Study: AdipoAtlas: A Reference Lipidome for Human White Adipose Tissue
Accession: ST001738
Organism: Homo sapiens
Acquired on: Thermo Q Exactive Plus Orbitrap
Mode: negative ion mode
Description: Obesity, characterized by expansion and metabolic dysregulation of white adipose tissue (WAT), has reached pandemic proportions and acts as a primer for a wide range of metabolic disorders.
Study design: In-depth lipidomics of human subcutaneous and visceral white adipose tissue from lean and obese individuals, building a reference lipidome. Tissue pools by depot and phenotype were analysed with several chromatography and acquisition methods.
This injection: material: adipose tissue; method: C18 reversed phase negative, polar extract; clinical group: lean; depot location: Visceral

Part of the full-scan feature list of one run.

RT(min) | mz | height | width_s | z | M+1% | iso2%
11.85 | 498.916 | 6.7e4 | 107 | 1 | 24 | -
11.85 | 497.401 | 6.7e4 | 10 | - | - | -
11.85 | 604.872 | 5.2e4 | 77 | - | - | -
11.85 | 666.842 | 4.8e4 | 82 | - | - | -
11.85 | 295.954 | 3.7e4 | 108 | - | - | -
11.85 | 118.102 | 3.4e4 | 10 | - | - | -
11.85 | 516.426 | 3.3e4 | 11 | - | - | -
11.86 | 146.961 | 1.7e5 | 369 | - | - | -
11.86 | 379.922 | 6.7e4 | 109 | - | - | -
11.86 | 592.837 | 3.3e4 | 29 | - | - | -
11.87 | 328.904 | 5.1e4 | 110 | - | - | -
11.87 | 587.381 | 3.7e4 | 10 | - | - | -
11.87 | 176.923 | 3.4e4 | 20 | - | - | -
11.88 | 644.851 | 9.6e4 | 104 | - | - | -
11.88 | 530.867 | 7.6e4 | 108 | - | - | -
11.88 | 786.843 | 6.0e4 | 48 | - | - | -
11.88 | 628.873 | 5.1e4 | 47 | - | - | -
11.88 | 466.375 | 4.0e4 | 9 | - | - | -
11.88 | 780.826 | 3.9e4 | 77 | - | - | -
11.89 | 430.928 | 1.0e5 | 109 | - | - | -
11.89 | 472.418 | 8.7e4 | 8 | - | - | -
11.89 | 499.401 | 6.2e4 | 12 | - | - | -
11.90 | 586.378 | 1.1e5 | 13 | - | - | -
11.90 | 447.909 | 5.1e4 | 67 | - | - | -
11.92 | 520.910 | 2.8e5 | 109 | - | - | -
11.92 | 588.898 | 1.7e5 | 108 | 1 | 14 | -
11.92 | 515.897 | 4.7e4 | 92 | - | - | -
11.93 | 640.839 | 5.1e4 | 71 | - | - | -
11.94 | 598.854 | 6.9e4 | 107 | - | - | -
11.94 | 724.872 | 4.5e4 | 16 | - | - | -
11.94 | 512.878 | 4.2e4 | 107 | - | - | -
11.94 | 566.834 | 4.1e4 | 87 | - | - | -
11.94 | 574.848 | 3.3e4 | 58 | - | - | -
11.96 | 300.902 | 1.4e5 | 112 | - | - | -
11.96 | 246.936 | 3.4e4 | 114 | - | - | -
11.96 | 294.953 | 2.7e5 | 111 | - | - | -
11.96 | 288.936 | 1.2e5 | 18 | - | - | -
11.96 | 656.885 | 8.3e4 | 91 | - | - | -
11.96 | 333.938 | 8.0e4 | 109 | - | - | -
11.97 | 493.336 | 1.5e5 | 11 | - | - | -
12.02 | 494.339 | 4.4e4 | 11 | - | - | -
12.04 | 951.576 | 1.1e5 | 8 | 1 | 69 | 35
12.04 | 762.540 | 5.3e4 | 13 | - | - | -
12.04 | 963.611 | 5.1e4 | 7 | 1 | 27 | -
12.04 | 215.868 | 4.1e4 | 15 | - | - | -
12.05 | 915.599 | 4.2e5 | 8 | - | - | -
12.05 | 961.604 | 2.5e5 | 7 | - | - | -
12.05 | 917.606 | 9.8e4 | 7 | - | - | -
12.05 | 978.595 | 4.3e4 | 8 | - | - | -
12.06 | 432.865 | 3.4e4 | 107 | - | - | -
12.08 | 916.603 | 2.6e5 | 8 | - | - | -
12.08 | 374.906 | 1.7e5 | 112 | - | - | -
12.08 | 962.608 | 1.5e5 | 8 | - | - | -
12.08 | 500.853 | 3.3e4 | 30 | - | - | -
12.22 | 587.236 | 1.8e5 | 9 | 1 | 30 | 19
12.22 | 164.947 | 7.9e4 | 665 | - | - | -
12.22 | 156.981 | 7.7e4 | 16 | - | - | -
12.22 | 505.332 | 7.4e4 | 9 | 1 | 32 | -
12.22 | 516.427 | 2.1e5 | 9 | 1 | 31 | 8
12.22 | 116.921 | 1.3e5 | 18 | - | - | -
12.22 | 506.398 | 1.0e5 | 7 | - | - | -
12.22 | 602.210 | 4.0e4 | 16 | - | - | -
12.22 | 651.461 | 4.0e4 | 9 | - | - | -
12.23 | 466.235 | 7.4e4 | 12 | - | - | -
12.23 | 159.939 | 6.3e4 | 13 | - | - | -
12.23 | 351.252 | 3.4e4 | 11 | - | - | -
12.24 | 482.213 | 8.7e4 | 12 | 1 | 22 | -
12.24 | 550.200 | 7.9e4 | 13 | 1 | 22 | -
12.24 | 352.255 | 7.7e4 | 10 | 1 | 23 | -
12.24 | 309.280 | 7.3e4 | 10 | 1 | 23 | -
12.24 | 384.193 | 5.1e4 | 10 | - | - | -
12.24 | 265.148 | 4.7e4 | 11 | - | - | -
12.24 | 413.222 | 4.6e4 | 10 | - | - | -
12.24 | 398.248 | 4.1e4 | 10 | - | - | -
12.24 | 481.209 | 3.9e4 | 13 | - | - | -
12.24 | 556.217 | 3.8e4 | 11 | - | - | -
12.24 | 465.232 | 3.2e4 | 12 | - | - | -
12.25 | 284.267 | 5.0e5 | 11 | 1 | 17 | -
12.25 | 283.264 | 2.5e5 | 11 | - | - | -
12.25 | 414.225 | 8.0e4 | 12 | 1 | 21 | -
12.25 | 392.195 | 3.4e4 | 8 | - | - | -
12.26 | 160.935 | 2.4e5 | 13 | - | - | -
12.26 | 186.929 | 2.2e5 | 565 | - | - | -
12.26 | 160.974 | 4.2e4 | 15 | - | - | -
12.27 | 293.176 | 6.2e4 | 14 | 1 | 21 | -
12.27 | 117.919 | 3.8e4 | 15 | - | - | -
12.27 | 383.189 | 3.5e4 | 9 | - | - | -
12.28 | 591.355 | 1.7e5 | 7 | 1 | 33 | 36
12.28 | 601.383 | 1.3e5 | 9 | 1 | 37 | -
12.28 | 618.188 | 9.0e4 | 14 | - | - | -
12.28 | 652.465 | 5.3e4 | 8 | 1 | 36 | -
12.28 | 624.205 | 3.6e4 | 12 | - | - | -
12.28 | 618.373 | 8.2e4 | 8 | 1 | 35 | -
12.29 | 115.921 | 1.1e6 | 19 | - | - | -
12.29 | 100.933 | 6.5e5 | 15 | - | - | -
12.29 | 159.975 | 1.6e5 | 18 | - | - | -
12.29 | 101.934 | 8.9e4 | 17 | - | - | -
12.29 | 418.247 | 6.5e4 | 12 | - | - | -
12.29 | 686.175 | 4.9e4 | 15 | 1 | 30 | -
12.29 | 446.242 | 4.2e4 | 11 | - | - | -
12.29 | 617.184 | 4.1e4 | 13 | - | - | -
12.30 | 138.860 | 1.4e5 | 446 | - | - | -
12.30 | 113.926 | 3.7e4 | 15 | - | - | -
12.30 | 115.021 | 3.5e4 | 11 | - | - | -
12.30 | 549.197 | 3.2e4 | 13 | - | - | -
12.33 | 413.196 | 5.6e4 | 16 | - | - | -
12.33 | 412.192 | 3.3e4 | 7 | - | - | -
12.41 | 158.978 | 8.0e5 | 11 | - | - | -
12.41 | 545.226 | 5.6e5 | 11 | 1 | 29 | 19
12.42 | 507.351 | 5.1e4 | 9 | 1 | 29 | -
12.48 | 627.399 | 2.9e5 | 11 | 1 | 36 | -
12.48 | 619.367 | 4.0e4 | 10 | 1 | 35 | -
12.48 | 644.389 | 6.7e4 | 10 | 1 | 40 | -
12.51 | 617.370 | 1.3e5 | 10 | - | - | -
12.51 | 216.937 | 6.1e4 | 31 | - | - | -
12.51 | 215.868 | 4.1e4 | 27 | - | - | -
12.52 | 955.594 | 1.1e5 | 8 | - | - | -
12.54 | 956.597 | 6.7e4 | 9 | - | - | -
12.54 | 486.416 | 6.4e4 | 9 | 1 | 31 | -
12.54 | 444.891 | 5.4e4 | 27 | - | - | -
12.55 | 786.843 | 4.0e4 | 22 | - | - | -
12.55 | 432.865 | 3.2e4 | 28 | - | - | -
12.57 | 326.903 | 4.4e4 | 140 | - | - | -
12.57 | 780.826 | 3.6e4 | 19 | - | - | -
12.59 | 168.836 | 3.3e4 | 24 | - | - | -
12.60 | 572.851 | 8.6e4 | 26 | - | - | -
12.60 | 656.885 | 7.7e4 | 26 | - | - | -
12.60 | 498.847 | 3.7e4 | 27 | - | - | -
12.60 | 537.900 | 3.5e4 | 24 | - | - | -
12.60 | 650.868 | 1.5e5 | 27 | - | - | -
12.60 | 640.839 | 6.3e4 | 25 | - | - | -
12.60 | 566.903 | 5.0e4 | 28 | - | - | -
12.63 | 394.891 | 1.0e5 | 147 | - | - | -
12.65 | 646.856 | 4.4e4 | 25 | - | - | -
12.66 | 158.978 | 6.5e5 | 15 | - | - | -
12.66 | 957.610 | 1.4e5 | 8 | 1 | 61 | 23
12.66 | 718.855 | 8.2e4 | 24 | - | - | -
12.66 | 724.872 | 4.7e4 | 25 | - | - | -
12.66 | 506.861 | 4.5e4 | 24 | - | - | -
12.66 | 463.896 | 3.8e4 | 25 | - | - | -
12.66 | 656.825 | 3.5e4 | 26 | - | - | -
12.67 | 234.761 | 8.3e4 | 23 | - | - | -
12.67 | 144.895 | 3.4e4 | 30 | - | - | -
12.68 | 604.872 | 4.8e4 | 27 | - | - | -
12.68 | 666.842 | 4.0e4 | 24 | - | - | -
12.69 | 230.766 | 1.1e5 | 24 | - | - | -
12.69 | 708.826 | 3.6e4 | 23 | - | - | -
12.70 | 588.837 | 5.1e4 | 26 | - | - | -
12.72 | 225.897 | 4.1e4 | 29 | - | - | -
12.72 | 167.837 | 3.8e4 | 27 | - | - | -
12.74 | 507.349 | 5.0e4 | 10 | - | - | -
12.74 | 170.833 | 3.7e4 | 27 | - | - | -
12.76 | 372.901 | 1.3e5 | 202 | - | - | -
12.80 | 134.866 | 4.0e5 | 10 | - | - | -
12.81 | 593.406 | 8.1e4 | 10 | - | - | -
12.81 | 409.311 | 6.1e4 | 12 | 1 | 33 | -
12.86 | 594.409 | 3.4e4 | 11 | - | - | -
12.87 | 828.481 | 5.7e4 | 17 | - | - | -
12.87 | 173.926 | 4.8e4 | 120 | - | - | -
12.88 | 221.025 | 5.6e4 | 57 | - | - | -
12.89 | 681.474 | 3.8e4 | 14 | - | - | -
12.90 | 895.465 | 7.2e4 | 15 | 1 | 44 | -
12.90 | 889.448 | 3.5e4 | 13 | - | - | -
12.91 | 206.973 | 3.7e5 | 120 | - | - | -
12.93 | 918.541 | 3.6e5 | 10 | 1 | 50 | 13
12.93 | 759.490 | 3.2e5 | 17 | 1 | 39 | 10
12.93 | 840.524 | 1.8e5 | 11 | 1 | 48 | 30
12.93 | 804.546 | 1.5e5 | 8 | 1 | 42 | 17
12.93 | 827.478 | 1.4e5 | 17 | - | - | -
12.93 | 986.528 | 1.0e5 | 10 | 1 | 53 | -
12.93 | 631.479 | 6.5e4 | 13 | - | - | -
12.93 | 963.453 | 5.5e4 | 15 | - | - | -
12.93 | 511.238 | 4.4e4 | 8 | - | - | -
12.93 | 1054.516 | 4.3e4 | 9 | - | - | -
12.93 | 908.512 | 4.0e4 | 11 | 1 | 59 | -
12.93 | 867.543 | 3.7e4 | 10 | 1 | 63 | -
12.93 | 821.461 | 3.4e4 | 14 | 1 | 60 | -
12.93 | 749.462 | 3.2e4 | 15 | - | - | -
12.96 | 134.865 | 1.1e6 | 36 | - | - | -
12.96 | 178.978 | 4.1e5 | 129 | - | - | -
13.10 | 170.833 | 4.4e4 | 16 | - | - | -
13.11 | 216.937 | 5.6e4 | 13 | - | - | -
13.13 | 158.978 | 6.7e5 | 29 | - | - | -
13.13 | 717.519 | 5.2e4 | 10 | - | - | -
13.31 | 446.376 | 3.2e4 | 9 | - | - | -
13.31 | 134.866 | 9.9e5 | 6 | - | - | -
13.31 | 134.866 | 4.1e5 | 6 | - | - | -
13.32 | 705.491 | 3.6e5 | 9 | 1 | 44 | 12
13.32 | 825.479 | 1.2e5 | 9 | 1 | 30 | -
13.33 | 802.478 | 2.0e5 | 9 | 1 | 47 | -
13.33 | 746.459 | 1.2e5 | 10 | 1 | 45 | -
13.33 | 818.458 | 3.5e4 | 8 | 1 | 44 | -
13.33 | 740.462 | 3.3e4 | 7 | - | - | -
13.35 | 756.488 | 1.1e6 | 9 | 1 | 42 | 12
13.35 | 750.422 | 4.6e4 | 9 | 1 | 41 | 40
13.36 | 824.476 | 2.6e5 | 9 | - | - | -
13.36 | 642.493 | 1.6e5 | 9 | 1 | 35 | -
13.36 | 814.447 | 4.8e4 | 8 | - | - | -
13.36 | 748.455 | 4.1e4 | 6 | - | - | -
13.36 | 714.496 | 3.6e4 | 6 | 1 | 53 | -
